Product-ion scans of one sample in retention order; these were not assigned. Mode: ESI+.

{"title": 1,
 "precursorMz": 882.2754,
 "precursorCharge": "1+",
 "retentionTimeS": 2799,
 "mz": [269.0628,281.1097,282.1204,283.1296,343.1575,355.0862,356.0696,357.0627,358.1608,359.1537,371.1637,372.0225,373.2014,374.3790,375.2592,391.0272,430.2049,431.2180,433.2167,445.1515,447.2973,449.2033,504.3137,505.2546,506.2245,507.2397,521.2665,579.2212,581.1887,622.4324,794.6991,795.6359,818.4794,819.3245,822.0994,864.6825],
 "int": [11.5,21.0,14.5,21.9,14.9,65.6,42.5,100.0,43.8,33.0,15.5,16.8,51.7,20.8,18.3,13.3,13.0,20.2,17.7,12.0,35.1,15.7,17.0,24.0,31.3,16.7,15.2,14.0,11.4,15.1,44.1,48.2,21.2,99.3,12.0,19.3]}

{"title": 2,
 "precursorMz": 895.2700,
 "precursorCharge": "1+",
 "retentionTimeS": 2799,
 "mz": [281.0348,377.1799,429.2416,495.5183,517.7600,523.4003,577.6456,597.6509,611.2708,619.3672,635.6764,651.6191,659.3017,709.4988,710.7352,736.5811,771.8547,776.8534,790.4653,807.7467,817.7847,828.5531,832.4689,834.8040,835.7321,836.7609,837.8726,838.9891,839.6185,850.8806,851.7050,852.9818,863.7574,876.7051,877.7703,879.8524],
 "int": [22.4,47.3,21.7,27.2,39.6,35.7,57.1,29.9,27.8,18.7,28.0,55.5,25.7,76.6,76.8,26.9,34.2,26.7,23.8,32.2,36.6,31.8,24.9,33.0,65.2,51.4,20.1,53.4,49.8,31.1,25.0,20.6,22.1,78.7,100.0,50.1]}

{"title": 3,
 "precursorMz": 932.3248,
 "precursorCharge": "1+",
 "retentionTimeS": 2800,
 "mz": [173.0137,236.1565,286.9890,287.9932,594.6258,604.9237,611.4512,665.4056,883.4451,916.4518],
 "int": [5.8,4.8,100.0,14.1,4.7,4.9,5.9,5.2,5.1,4.9]}

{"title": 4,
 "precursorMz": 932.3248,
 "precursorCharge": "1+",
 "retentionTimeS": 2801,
 "mz": [286.9197,287.9835,348.2619,349.2247,627.5638,647.3281,668.6846,870.6608,874.5692,913.6902,914.8937],
 "int": [100.0,8.4,8.8,4.6,29.1,4.6,4.5,4.7,4.9,7.8,15.2]}

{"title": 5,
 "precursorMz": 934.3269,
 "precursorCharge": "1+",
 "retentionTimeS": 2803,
 "mz": [282.8857,287.0658,288.0242,309.0841,348.1063,349.1547,351.9111,512.6965,519.4539,590.3071,598.2097,610.4237,629.5753,649.3458,654.2017,664.7047,669.2135,672.9706,673.6561,674.7311,691.6622,717.9253,756.1313,771.8718,787.8789,789.7513,793.8816,814.4263,828.9666,847.3718,862.5930,889.7958,902.7180,915.9054,916.7844,917.6263],
 "int": [7.0,100.0,13.8,6.1,7.2,8.0,11.9,6.0,8.9,13.8,7.5,8.3,80.3,21.0,8.2,13.9,10.0,8.4,16.5,36.5,8.4,11.2,12.4,12.1,6.8,8.0,6.0,8.1,10.0,12.2,18.2,10.8,15.2,11.0,43.0,11.5]}

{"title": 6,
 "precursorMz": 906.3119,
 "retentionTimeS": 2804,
 "mz": [183.9999,280.0907,341.1025,354.9453,429.0962,503.0703,601.5586,627.5411,628.5187,645.5930,778.5687,783.6221,803.3586,808.5927,818.7214,819.5872,828.3750,846.6996,847.6000,848.6754,870.9481,874.6431,887.6663,888.6896],
 "int": [5.3,4.4,7.1,10.6,17.5,5.5,6.1,100.0,4.2,10.4,4.0,4.9,10.0,4.2,6.6,6.4,7.0,6.1,4.1,18.7,6.3,5.6,18.5,19.0]}

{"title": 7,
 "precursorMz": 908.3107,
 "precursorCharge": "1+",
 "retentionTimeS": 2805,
 "mz": [281.0089,282.9693,287.0229,354.9147,357.0643,371.2296,429.0826,431.2162,505.1887,524.3348,586.3939,603.6400,625.5259,626.5194,627.5768,628.6292,629.6659,647.5774,648.5743,649.5149,651.7184,723.3350,725.6429,726.7161,784.8636,831.5841,832.6606,849.0525,849.8739,850.7062,858.5687,872.2987,876.6823,889.7576,890.5762,891.7865],
 "int": [9.9,14.2,17.8,15.9,7.7,9.8,23.4,14.0,8.1,8.4,8.0,36.5,12.4,11.3,39.6,100.0,35.2,36.7,27.0,7.4,10.8,13.1,12.3,20.5,10.0,16.9,29.9,13.0,27.5,13.0,8.7,8.0,14.7,39.6,60.1,10.1]}

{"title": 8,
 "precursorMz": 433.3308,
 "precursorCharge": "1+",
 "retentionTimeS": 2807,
 "mz": [98.9838,149.0226,149.0441,151.0412,208.9519,210.9491,343.0147,345.0128,361.0245,362.0248,363.0218],
 "int": [100.0,29.7,4.7,5.3,12.8,15.8,4.4,9.3,8.3,4.7,16.9]}

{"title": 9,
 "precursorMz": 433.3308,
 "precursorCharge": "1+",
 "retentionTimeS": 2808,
 "mz": [85.1206,99.1010,127.0643,141.0959,149.0015,210.9457,275.1901,289.1210,293.2370,307.2238,320.9236,322.9299,343.0827,344.0851,345.0554,388.2764,397.3481,414.3979,415.3642,416.3190],
 "int": [34.9,14.7,60.7,62.5,24.2,5.1,100.0,100.0,33.7,26.9,38.4,22.6,17.4,11.3,39.1,7.2,8.8,5.8,36.5,9.5]}

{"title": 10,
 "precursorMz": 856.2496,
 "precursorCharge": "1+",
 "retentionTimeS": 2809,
 "mz": [95.1337,184.0723],
 "int": [7.5,100.0]}

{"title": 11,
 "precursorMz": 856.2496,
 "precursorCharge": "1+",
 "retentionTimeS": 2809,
 "mz": [184.0321,283.0663,356.0635,357.0732,358.1459,359.0989,373.0410,507.2493,671.5427,769.5691,796.5786,797.6519,821.1289],
 "int": [100.0,4.3,6.1,10.4,8.8,10.3,4.2,4.4,11.9,30.1,20.3,7.4,56.6]}

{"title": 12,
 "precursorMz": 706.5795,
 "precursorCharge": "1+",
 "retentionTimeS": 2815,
 "mz": [184.0723,185.0759,186.0766],
 "int": [100.0,22.8,18.1]}

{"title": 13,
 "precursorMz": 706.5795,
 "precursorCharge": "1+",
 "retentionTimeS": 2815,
 "mz": [183.9860,184.9593,185.9691,186.9317,688.5929],
 "int": [100.0,32.1,30.4,4.1,18.5]}

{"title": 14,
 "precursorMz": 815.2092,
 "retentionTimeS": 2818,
 "mz": [184.0280,207.0575,355.1772,609.7231,628.6461,629.7532,630.6530,673.6158,674.6210,755.6239,796.7628,797.7534],
 "int": [27.0,6.0,7.9,4.2,11.5,27.9,33.7,100.0,92.6,7.5,13.6,12.0]}

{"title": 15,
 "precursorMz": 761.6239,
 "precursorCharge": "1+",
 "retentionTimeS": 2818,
 "mz": [184.0589,185.1643,506.2223,523.4115,576.5665,620.5035,702.4958,718.5480,725.6031,726.6492,743.4689,744.6324],
 "int": [100.0,13.3,5.5,5.5,19.3,30.6,19.0,23.9,5.5,4.4,22.3,4.3]}

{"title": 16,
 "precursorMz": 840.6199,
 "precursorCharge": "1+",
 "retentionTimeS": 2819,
 "mz": [183.9861,570.3756,653.6478,654.6179,655.6139,656.2942,699.6149,781.5970,782.6334,822.7323],
 "int": [13.3,4.0,4.3,6.9,100.0,5.2,4.0,8.8,57.0,5.8]}

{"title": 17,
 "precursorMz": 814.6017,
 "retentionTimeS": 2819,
 "mz": [184.0723,185.0759,207.0518,629.5447,673.5154],
 "int": [100.0,6.2,17.1,19.6,43.9]}

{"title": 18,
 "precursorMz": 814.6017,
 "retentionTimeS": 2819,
 "mz": [184.0092,627.5637,628.5963,629.5900,673.5710,756.5713,796.6517],
 "int": [7.4,6.3,8.9,75.3,100.0,28.9,8.1]}

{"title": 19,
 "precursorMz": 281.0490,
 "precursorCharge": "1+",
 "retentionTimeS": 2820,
 "mz": [265.0190,266.9981,281.0503],
 "int": [15.1,3.4,100.0]}

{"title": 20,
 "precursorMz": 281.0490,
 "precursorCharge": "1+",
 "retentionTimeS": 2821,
 "mz": [123.0824,151.1891,165.1385,169.1508,178.9769,207.0871,221.1524,222.0591,223.0881,223.8754,235.2075,245.2652,253.1656,262.3177,263.2109,264.3112,265.0698],
 "int": [9.8,4.4,8.3,7.1,5.4,6.8,6.0,7.3,7.0,4.4,5.1,33.5,10.1,4.0,100.0,12.8,5.4]}

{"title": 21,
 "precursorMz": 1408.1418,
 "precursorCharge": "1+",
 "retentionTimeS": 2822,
 "mz": [703.6243,704.6444,705.6339,718.7706,886.7771,887.7402,888.7010],
 "int": [63.0,100.0,60.8,4.1,26.2,72.5,52.5]}

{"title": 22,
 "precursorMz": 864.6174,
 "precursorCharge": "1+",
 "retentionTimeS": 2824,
 "mz": [184.0397,281.0668,341.0475,355.0761,371.2085,419.7536,429.0702,445.2535,503.0531,623.5275,625.6501,665.6121,679.6498,723.6350,763.5828,772.6257,777.6140,779.6724,788.6370,804.6482,805.5950,806.6099,807.6423,815.3810,822.1272,832.5575,845.9825,846.7345,847.9172],
 "int": [8.2,5.5,4.3,25.8,6.7,4.1,11.0,4.7,6.7,4.8,4.2,14.6,35.2,18.8,4.4,6.4,5.4,8.0,6.0,10.0,18.6,100.0,5.1,5.5,4.7,6.9,4.2,51.7,6.2]}

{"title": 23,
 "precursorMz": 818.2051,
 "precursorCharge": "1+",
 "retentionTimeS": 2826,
 "mz": [184.0432,185.0810,355.1885,400.4099,416.4828,418.4455,458.4407,503.4169,518.3932,519.4125,536.2102,561.7023,577.4489,599.5963,613.4353,631.7467,632.6449,633.6504,634.5420,635.5981,676.6469,677.5659,695.5406,716.3938,720.4727,757.6162,758.6918,759.5490,764.3759,771.6018,772.5116,782.1144,783.3298,786.7076,799.6467,800.6006],
 "int": [100.0,14.1,6.8,11.6,4.8,9.4,4.6,4.4,4.8,13.2,4.4,5.1,6.6,5.0,4.7,9.4,10.3,67.8,5.3,6.3,10.7,15.0,5.1,6.0,7.1,13.6,16.5,52.3,6.0,5.8,9.5,21.1,5.4,21.9,72.3,96.6]}

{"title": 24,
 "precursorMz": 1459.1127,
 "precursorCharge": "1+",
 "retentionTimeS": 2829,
 "mz": [703.6050,756.5930,770.6895,939.6593],
 "int": [49.4,83.0,7.9,100.0]}

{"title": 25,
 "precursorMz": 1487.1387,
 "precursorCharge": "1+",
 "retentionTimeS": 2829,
 "mz": [703.6564,704.6537,705.6315,730.6213,731.6818,756.7178,757.6460,782.7005,783.6749,784.6470,796.6973,797.7395,965.8162,966.7294,967.7987,1428.1316],
 "int": [31.7,54.2,28.5,7.0,7.9,6.0,5.4,45.1,100.0,54.1,5.4,9.3,36.3,99.5,78.8,5.6]}

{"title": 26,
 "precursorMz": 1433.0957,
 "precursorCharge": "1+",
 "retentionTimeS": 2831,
 "mz": [703.6290,730.5839,744.7167,913.6715,1081.7371],
 "int": [56.2,85.8,8.0,100.0,4.6]}

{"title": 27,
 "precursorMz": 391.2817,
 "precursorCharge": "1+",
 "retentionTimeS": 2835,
 "mz": [113.0652,148.9633,166.9667,260.9653,279.0799,373.3265],
 "int": [30.5,99.8,21.2,20.5,100.0,12.0]}

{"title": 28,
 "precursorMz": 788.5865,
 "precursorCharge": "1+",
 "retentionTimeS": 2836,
 "mz": [184.0031,603.5430,604.2561,647.5620,730.6079,770.6414],
 "int": [24.2,100.0,4.3,71.7,6.3,9.9]}

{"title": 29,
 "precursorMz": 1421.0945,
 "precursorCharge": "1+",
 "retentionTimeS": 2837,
 "mz": [703.6087,717.7021,718.6323,732.6823,901.6559],
 "int": [59.0,5.9,77.7,9.4,100.0]}

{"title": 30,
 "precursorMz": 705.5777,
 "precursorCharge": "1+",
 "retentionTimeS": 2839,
 "mz": [184.0723,185.0759,186.0766],
 "int": [100.0,26.2,10.7]}

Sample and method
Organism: Mus musculus
Mass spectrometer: LTQ Orbitrap Velos Pro
Sample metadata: method: lipidomics LC-MS/MS positive mode, LTQ Orbitrap Velos Pro; material: lung; time: 2 days
Title: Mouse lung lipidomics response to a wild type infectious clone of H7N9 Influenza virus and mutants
